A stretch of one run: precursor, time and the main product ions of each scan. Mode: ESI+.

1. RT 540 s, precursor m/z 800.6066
104.0814 168
105.0840 11
132.0796 80
178.0891 12
184.0560 195
185.0585 17
428.3657 8
472.3592 8
544.3593 8
613.5574 9
797.5140 9
797.5611 9
797.6300 10
798.5515 14
798.6147 13
800.6053 999

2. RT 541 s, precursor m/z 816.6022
86.0677 27
104.0807 149
105.0847 29
132.0788 99
178.0888 27
184.0562 400
185.0580 51
361.2650 38
591.4897 36
687.4811 72
759.5366 24
798.5913 370
799.5926 231
800.6045 64
813.5724 28
813.6009 32
814.6208 143
816.6019 999

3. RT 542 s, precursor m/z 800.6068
104.0810 144
105.0855 10
132.0794 68
178.0902 12
184.0555 189
185.0601 17
428.3694 8
472.3597 8
736.5363 27
737.5376 12
797.6293 9
798.6219 10
800.6058 999

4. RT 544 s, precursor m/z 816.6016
104.0813 165
124.0622 19
132.0794 70
184.0558 245
185.0590 29
339.1816 25
361.2693 35
472.3577 19
687.4781 32
688.4796 26
745.4833 17
798.5927 334
799.5956 214
800.5920 54
813.5509 39
814.5264 21
814.6204 113
816.6016 999

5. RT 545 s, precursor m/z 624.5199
477.9858 46
540.0039 124
622.0291 999
624.5199 155

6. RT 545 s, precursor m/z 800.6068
86.0682 9
104.0814 150
132.0793 71
178.0887 7
184.0553 164
185.0578 10
428.3689 8
472.3641 8
544.3635 10
613.5528 10
797.5245 8
797.5612 8
797.6215 12
798.5410 8
800.6070 999

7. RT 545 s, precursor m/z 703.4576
285.2317 77
313.2669 49
321.1742 51
327.2215 56
337.1715 161
339.1845 378
340.1894 54
341.2003 44
397.1936 392
398.1930 96
399.2072 999
400.2120 291
401.2192 43
523.4741 42
700.5183 44
700.5597 51
701.4468 208
703.4585 214

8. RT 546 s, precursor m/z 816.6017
104.0811 171
132.0789 86
184.0562 284
185.0575 25
361.2637 55
687.4938 18
745.4883 30
759.5440 24
795.6014 17
798.5894 352
799.5952 192
800.5996 61
801.6107 19
813.5510 20
813.6445 25
814.5334 22
814.6209 145
816.6026 999

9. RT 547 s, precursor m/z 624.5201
477.9857 45
540.0041 115
558.0145 45
622.0287 999
624.5199 194

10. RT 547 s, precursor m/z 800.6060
104.0813 148
105.0841 12
132.0792 62
178.0891 16
184.0552 161
185.0581 19
472.3582 8
613.5576 7
614.5608 7
797.5161 27
797.6240 10
798.5137 13
798.6237 8
800.6065 999

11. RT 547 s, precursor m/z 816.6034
104.0810 168
132.0793 91
184.0555 291
361.2687 34
472.3518 19
587.4218 23
687.4864 34
688.4717 24
745.4875 70
746.4960 23
759.5244 27
760.5313 69
798.5909 307
799.5948 176
800.5974 42
813.5368 26
814.6216 152
816.6001 999

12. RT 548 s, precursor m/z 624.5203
477.9857 48
540.0044 123
622.0287 999
624.5193 232

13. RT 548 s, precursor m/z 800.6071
104.0813 158
105.0856 10
132.0796 69
178.0886 18
184.0557 177
185.0583 13
428.3692 8
544.3603 10
613.5523 8
745.4863 13
797.5112 9
797.5515 7
797.6235 10
798.5389 7
798.6382 14
800.6067 999

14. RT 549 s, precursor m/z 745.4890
184.0553 313
185.0589 23
309.2307 18
428.3708 48
471.2894 13
493.2742 267
494.2784 79
495.2816 13
509.1836 14
518.4824 13
687.4825 28
742.5804 15
743.4911 16
745.4882 999

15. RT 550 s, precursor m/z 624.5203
477.9862 45
540.0046 117
558.0162 43
622.0289 999
624.5201 210

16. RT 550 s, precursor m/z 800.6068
104.0814 164
105.0837 10
132.0794 74
178.0884 19
184.0558 218
185.0585 25
575.4297 10
613.5510 9
797.6281 15
798.6439 9
800.6073 999

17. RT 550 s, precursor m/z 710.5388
392.3086 73
393.3114 27
408.3026 58
646.5390 380
647.5425 168
648.5468 27
707.1720 29
708.1728 42
710.5383 999

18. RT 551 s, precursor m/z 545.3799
96.0642 18
105.0455 16
107.0613 15
145.0825 16
147.0960 26
149.0722 24
149.1117 15
183.1068 17
235.1136 19
271.1207 14
277.1688 18
289.1318 130
290.1319 24
443.3035 21
527.3710 27
542.3813 15
543.3936 114
545.3807 999

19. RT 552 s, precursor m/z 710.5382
184.0565 18
353.1648 40
381.1987 17
390.2914 54
392.3079 62
408.3019 36
454.2917 28
646.5386 368
647.5434 162
648.5436 33
707.1730 17
708.1707 22
710.5382 999

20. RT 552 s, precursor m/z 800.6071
104.0816 162
105.0849 12
132.0796 56
178.0890 15
184.0557 237
185.0589 33
613.5543 13
797.6246 15
798.6248 11
800.6067 999

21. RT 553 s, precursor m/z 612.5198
85.0003 199
95.0587 15
97.0746 19
109.0761 12
121.0777 13
144.0804 41
177.1454 65
195.1577 80
196.1609 16
239.2231 34
257.2350 39
297.1956 251
298.1983 55
355.1812 15
356.2708 23
357.1962 21
610.5058 23
612.5198 999

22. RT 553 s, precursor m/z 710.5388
276.2579 51
353.1645 34
390.2915 104
391.2947 24
392.3023 12
454.2928 73
455.2987 16
646.5385 303
647.5433 144
648.5471 32
707.1677 14
708.5139 12
710.5386 999

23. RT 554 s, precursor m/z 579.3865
121.0764 41
147.0962 48
207.0469 110
276.2216 138
289.1310 242
293.2014 52
324.1547 63
325.2047 141
491.2920 342
492.3003 108
545.3802 999
546.3828 432
547.3877 65
576.4115 164
577.4194 237

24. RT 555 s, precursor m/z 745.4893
184.0558 996
185.0595 52
428.3678 51
489.2405 78
497.3045 176
498.3096 55
742.5807 52
743.6142 44
745.4902 999

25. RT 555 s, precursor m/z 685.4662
85.0364 10
169.9766 17
297.1754 9
329.2001 13
369.1969 168
370.1986 31
387.2066 27
429.2201 87
430.2257 24
432.2520 9
624.4943 10
625.4423 43
626.4512 25
682.4669 12
682.5969 45
683.4651 14
683.6019 24
685.4660 999

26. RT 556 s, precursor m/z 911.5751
313.2639 11
314.2660 7
515.2596 15
518.3436 9
519.3510 6
536.3576 5
655.3309 26
656.3321 6
659.3632 60
660.3641 21
749.5244 12
750.5333 8
911.5748 999

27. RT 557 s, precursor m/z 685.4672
169.9775 41
329.2031 21
350.2953 43
369.1967 206
370.1992 34
387.2057 21
401.2197 27
429.2218 49
430.2246 23
624.4940 21
625.4471 50
628.4581 28
682.4575 21
682.5955 95
683.4445 43
683.4869 42
683.6021 71
685.4674 999

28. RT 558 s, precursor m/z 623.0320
165.1444 66
207.1581 63
287.9359 39
289.9334 54
331.9456 91
351.9528 60
393.9643 177
413.9703 112
415.9669 119
455.9829 152
457.9781 53
475.9903 163
477.9861 326
540.0041 837
541.0078 93
558.0155 270
559.0190 40
623.0326 999

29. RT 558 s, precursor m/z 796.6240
104.0812 96
132.0793 41
184.0556 999
185.0593 63
796.6273 69

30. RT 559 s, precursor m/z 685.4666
85.0004 38
108.0228 85
169.9769 43
308.1370 53
350.2973 161
369.1954 126
370.1985 40
414.2969 97
429.2188 139
516.3259 40
625.4438 48
627.4465 44
628.4583 56
682.5972 128
683.4490 62
683.4889 77
683.6037 61
685.4650 999

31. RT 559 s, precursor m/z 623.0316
165.1450 40
207.1586 49
289.9316 45
331.9453 69
351.9517 62
353.9496 38
393.9639 169
395.9610 37
413.9716 98
415.9674 106
455.9836 141
457.9795 45
475.9895 154
477.9861 282
540.0041 758
541.0065 90
558.0156 227
623.0314 999

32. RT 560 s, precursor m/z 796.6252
104.0811 77
184.0555 999
185.0587 57
796.6270 80

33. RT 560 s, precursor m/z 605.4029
161.0405 49
179.0518 50
189.0374 28
197.0640 23
207.0500 109
225.0605 289
226.0637 46
321.1242 21
355.2149 53
433.2508 112
489.3150 27
493.2740 110
494.2774 21
545.3789 191
546.3834 81
602.4380 61
603.4458 58
605.4019 999

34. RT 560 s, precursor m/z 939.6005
324.9963 41
329.1759 49
351.1652 45
371.1715 63
489.2997 54
555.1937 42
575.4128 43
605.4011 80
623.4110 51
625.4183 39
645.2223 39
774.5527 928
775.5544 232
776.5555 56
879.5914 51
936.6198 56
937.5958 267
939.6006 999

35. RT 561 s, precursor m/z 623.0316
289.9336 50
331.9458 64
351.9521 57
369.1969 35
373.9566 34
393.9647 173
413.9701 101
415.9659 91
455.9835 143
457.9803 57
475.9900 152
477.9857 268
540.0042 775
541.0071 93
558.0142 244
623.0314 999

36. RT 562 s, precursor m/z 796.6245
104.0813 70
184.0554 999
185.0592 65
796.6255 74

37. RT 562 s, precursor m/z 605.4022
147.0969 24
161.0390 55
179.0519 92
189.0377 23
207.0484 106
225.0611 477
226.0645 63
353.1616 23
355.2187 44
433.2499 115
434.2575 28
490.3085 33
493.2739 117
545.3809 201
546.3862 77
602.4403 297
603.4422 168
605.4010 999

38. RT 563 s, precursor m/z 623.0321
289.9309 53
331.9455 101
351.9522 68
353.9471 40
369.1965 47
373.9559 36
393.9648 206
413.9720 125
415.9668 120
455.9832 171
457.9814 44
475.9900 204
477.9857 327
540.0046 802
541.0062 86
558.0157 280
623.0316 999

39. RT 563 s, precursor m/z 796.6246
104.0812 70
184.0556 999
185.0588 51
796.6248 72

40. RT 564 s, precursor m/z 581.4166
107.0601 42
145.0819 38
147.0939 40
159.0954 45
171.1002 49
225.0599 97
264.1095 63
293.1975 156
306.2346 51
325.1701 150
325.2046 47
327.1837 47
545.3788 56
558.0167 50
578.4244 181
579.4340 395
579.5911 39
581.4170 999

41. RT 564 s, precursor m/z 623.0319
269.9252 36
289.9326 42
331.9442 88
351.9523 64
393.9645 200
413.9731 116
415.9664 114
455.9816 149
457.9783 48
475.9897 181
477.9859 306
540.0041 840
541.0064 116
558.0153 268
623.0312 999

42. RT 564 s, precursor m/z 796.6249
104.0812 64
184.0555 999
185.0589 59
796.6239 78

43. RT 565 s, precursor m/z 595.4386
84.0531 12
219.0830 16
297.1732 26
313.1914 12
337.1734 11
339.1848 272
339.2885 13
340.1884 67
341.1992 84
343.2136 18
357.1973 23
505.3105 35
506.3103 11
592.4256 16
592.6722 13
593.4146 75
595.4355 999

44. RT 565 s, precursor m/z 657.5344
85.0003 144
276.2575 544
280.2540 128
334.3022 461
339.1869 153
355.1800 155
500.4785 223
514.4956 999
515.4991 320
518.4905 238
532.5049 920
533.5099 289
595.4334 363
596.4393 169
597.4478 179
654.5670 781
655.4539 810
655.5677 396

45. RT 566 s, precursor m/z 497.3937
133.0815 5
161.1140 8
224.1832 5
309.0954 8
310.0956 8
365.1593 11
494.5589 7
495.4729 5
497.3934 999

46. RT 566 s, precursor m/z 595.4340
84.0537 28
95.0581 28
207.0459 45
219.0811 34
305.1260 38
337.1687 64
339.1842 440
339.2921 40
340.1864 94
341.1997 248
342.2056 35
343.2162 38
505.3101 367
506.3140 98
561.3799 56
592.6714 36
593.4172 265
595.4351 999

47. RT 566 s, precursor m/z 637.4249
353.2004 75
355.1785 135
367.1803 999
368.1848 220
369.1884 46
383.2133 49
575.4311 56
634.5100 50
635.4412 46
637.4242 811

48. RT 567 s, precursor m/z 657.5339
85.0013 210
276.2566 599
277.2599 146
334.3021 386
339.1850 146
341.2000 170
401.2225 127
500.4799 135
514.4962 817
515.4976 360
518.4899 235
532.5057 999
533.5124 341
595.4340 359
597.4460 174
654.5681 709
655.4531 838
655.5703 367

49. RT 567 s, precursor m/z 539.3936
133.0431 84
165.1085 82
169.1028 135
171.0993 101
178.0429 95
179.0885 101
189.1094 240
193.1047 300
217.1065 120
235.1195 130
249.1353 999
250.1386 213
251.1486 124
253.0280 145
282.2692 233
365.1599 124
499.2711 409
505.3849 138

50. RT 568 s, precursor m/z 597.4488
339.1835 126
339.2921 19
341.2001 298
342.2027 83
343.2165 110
344.2241 16
506.3133 38
594.4197 47
595.4321 401
595.5376 16
597.4484 999

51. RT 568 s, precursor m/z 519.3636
135.0950 13
237.1309 33
280.2483 15
295.1037 25
365.1574 14
407.2342 232
408.2364 45
409.2392 20
500.4766 47
501.4837 13
516.4155 18
517.3825 320
519.3633 999

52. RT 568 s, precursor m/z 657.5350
262.2405 139
276.2574 488
334.3009 395
335.3063 131
339.1824 160
357.1948 159
399.2080 409
514.4941 859
515.4977 299
518.4901 186
519.4929 127
532.5078 970
533.5057 415
595.4304 178
654.4434 246
654.5681 556
655.4542 999
655.5695 356

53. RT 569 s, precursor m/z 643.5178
245.2121 55
262.2405 709
263.2440 137
264.2556 71
280.2522 247
281.2564 57
334.3037 49
341.1999 75
357.1966 99
500.4801 959
501.4837 342
502.4922 109
518.4905 999
519.4946 391
520.5018 126
640.4464 175
640.9470 113
641.4421 137

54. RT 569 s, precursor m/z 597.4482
159.0944 27
319.2183 31
339.1846 226
339.2914 34
340.1887 60
341.2012 460
342.2048 121
343.2161 314
344.2184 59
594.4205 35
595.4328 582
595.5364 40
597.4481 999

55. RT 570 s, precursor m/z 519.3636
237.1341 77
407.2359 161
408.2375 40
500.4770 50
517.3835 999
519.3638 771

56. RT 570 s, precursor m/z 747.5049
184.0552 651
185.0588 51
353.2991 35
493.2754 89
494.2774 47
495.2909 125
496.2926 48
603.5358 34
628.5237 42
688.5533 57
744.4612 33
744.5901 55
745.5179 41
745.5776 35
747.5052 999

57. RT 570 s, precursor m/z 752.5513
184.0561 111
359.2491 36
361.2664 65
392.2865 53
581.4215 47
612.5433 48
613.5482 39
628.5305 80
688.5505 314
689.5543 141
690.5556 52
692.5250 78
693.5287 35
749.5121 184
749.5757 45
750.5348 89
750.5734 79
752.5497 999

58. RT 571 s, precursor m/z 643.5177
262.2402 657
263.2430 135
264.2547 49
280.2518 235
339.1842 63
341.1996 138
357.1964 206
358.2003 46
500.4801 999
501.4839 373
502.4928 129
518.4910 952
519.4939 377
520.5023 160
625.5040 48
640.4443 97
640.9440 43
641.4456 173

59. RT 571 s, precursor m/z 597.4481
147.0951 26
319.2168 72
320.2224 33
323.1881 160
324.1919 51
325.2041 26
339.1846 394
339.2886 29
340.1861 73
341.2010 449
342.2033 109
343.2149 152
344.2220 37
345.2325 38
594.4200 82
595.4323 604
595.5425 31
597.4474 999

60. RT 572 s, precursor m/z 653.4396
293.1760 52
337.1686 719
338.1729 179
339.1802 44
353.2002 41
397.1921 917
398.1953 198
399.2076 122
514.4961 68
532.5067 57
593.4185 203
594.4183 81
595.4294 42
650.5376 56
653.4395 999

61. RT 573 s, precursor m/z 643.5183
95.0587 54
256.2498 52
262.2415 650
263.2422 110
264.2552 54
280.2522 261
339.1828 140
341.2010 208
355.1807 101
500.4804 933
501.4828 349
502.4906 94
518.4907 999
519.4942 377
520.5016 156
640.4540 81
641.4377 157
641.4600 161

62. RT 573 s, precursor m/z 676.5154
133.0797 130
149.0752 205
173.1133 138
175.0923 238
203.0900 276
211.1329 207
269.1774 175
297.1728 180
299.1891 213
341.1992 138
369.1956 237
424.2863 140
548.5376 174
554.4988 165
609.5009 195
673.5002 999
674.5044 554
676.5093 321

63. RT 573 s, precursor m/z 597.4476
323.1903 143
324.1931 25
339.1857 254
339.2910 27
340.1869 44
341.2002 374
342.2033 79
343.2168 136
344.2246 26
345.2249 26
594.4263 60
595.4337 627
597.4482 999

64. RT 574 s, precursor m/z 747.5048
91.0116 7
184.0555 154
185.0586 11
239.2239 8
313.2636 22
353.2977 7
359.2483 7
491.2599 71
492.2632 21
493.2709 11
497.3060 162
498.3080 44
499.3123 11
603.5291 9
744.5876 10
745.5905 13
747.5045 999

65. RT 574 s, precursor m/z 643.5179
262.2399 655
263.2431 136
264.2557 66
280.2519 278
281.2547 67
334.3012 54
337.1666 70
339.1823 95
355.1816 173
385.1933 63
500.4804 999
501.4835 390
502.4911 138
518.4907 964
519.4949 414
520.5038 179
640.4532 83
641.4338 237

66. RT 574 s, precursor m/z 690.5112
275.1868 13
374.2970 126
375.3000 29
376.3096 15
438.2963 310
439.2994 66
440.2939 23
555.4742 13
626.5121 256
627.5175 108
628.5187 31
687.4839 36
688.4923 22
690.5121 999

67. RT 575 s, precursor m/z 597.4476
339.1847 350
340.1883 73
341.1997 407
342.2028 100
343.2169 124
345.2307 45
369.1946 57
594.4221 78
595.4326 959
595.5433 39
597.4470 999

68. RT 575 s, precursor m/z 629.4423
299.1893 45
313.1688 188
325.2029 73
327.2185 44
341.2035 63
343.2192 47
356.1848 43
369.1958 692
370.1992 999
371.2073 216
372.2083 60
373.1925 145
569.4138 266
570.4191 128
626.4474 351
626.5314 129
627.4517 495
629.4446 812

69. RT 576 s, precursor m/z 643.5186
262.2402 644
263.2434 149
264.2555 82
280.2517 265
281.2558 51
339.1843 48
355.1796 110
356.1821 45
500.4802 972
501.4837 303
502.4915 173
518.4913 999
519.4943 386
520.5026 173
521.5098 43
625.5055 45
640.4523 49
641.4296 254

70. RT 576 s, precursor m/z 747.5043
184.0558 999
185.0602 77
491.2613 42
497.3044 115
603.5305 52
688.5421 68
690.5099 53
744.5941 72
745.5048 52
745.5837 73
747.5047 626

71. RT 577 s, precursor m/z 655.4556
276.2568 90
334.3028 66
337.1705 216
339.1848 409
340.1864 87
397.1924 362
399.2079 561
400.2113 134
401.2242 90
514.4961 151
532.5054 184
593.4194 82
595.4319 189
596.4368 107
597.4448 71
653.4401 527
653.4964 944
655.4548 999

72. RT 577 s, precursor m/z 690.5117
169.9768 23
275.1863 21
325.2647 24
374.2968 222
375.3005 41
376.3137 33
438.2973 412
439.3006 112
440.3003 30
626.5137 318
627.5162 159
628.5193 36
630.5417 72
687.4820 86
688.4849 60
688.5460 17
690.5120 999

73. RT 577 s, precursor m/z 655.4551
276.2571 86
334.3018 115
337.1690 467
338.1729 122
339.1837 229
397.1916 563
398.1954 143
399.2068 280
401.2218 91
514.4948 155
515.5004 58
532.5087 138
593.4167 194
594.4198 93
595.4301 108
653.4388 999
653.4952 565
655.4528 467

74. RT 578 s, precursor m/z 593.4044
121.0770 76
207.0466 131
305.1252 192
323.1930 57
337.1688 392
338.1709 77
339.1849 999
339.2916 53
340.1882 210
341.1992 441
367.1844 104
419.2742 60
489.3506 225
561.3768 133
590.3967 63
590.4391 90
591.4073 192
591.4513 122

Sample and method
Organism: Sarcophyton glaucum
Acquired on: maXis
Method: C18 reverse phase, ESI positive, maXis
Material: soft coral crude extract
Setting: Wonder Channel
Strain: S. glaucum clade F
Extract: dichloromethane-methanol (1:1)
Latitude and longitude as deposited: 7.18 N, 134.36 E
Project: Sarcophyton coral samples from Palau
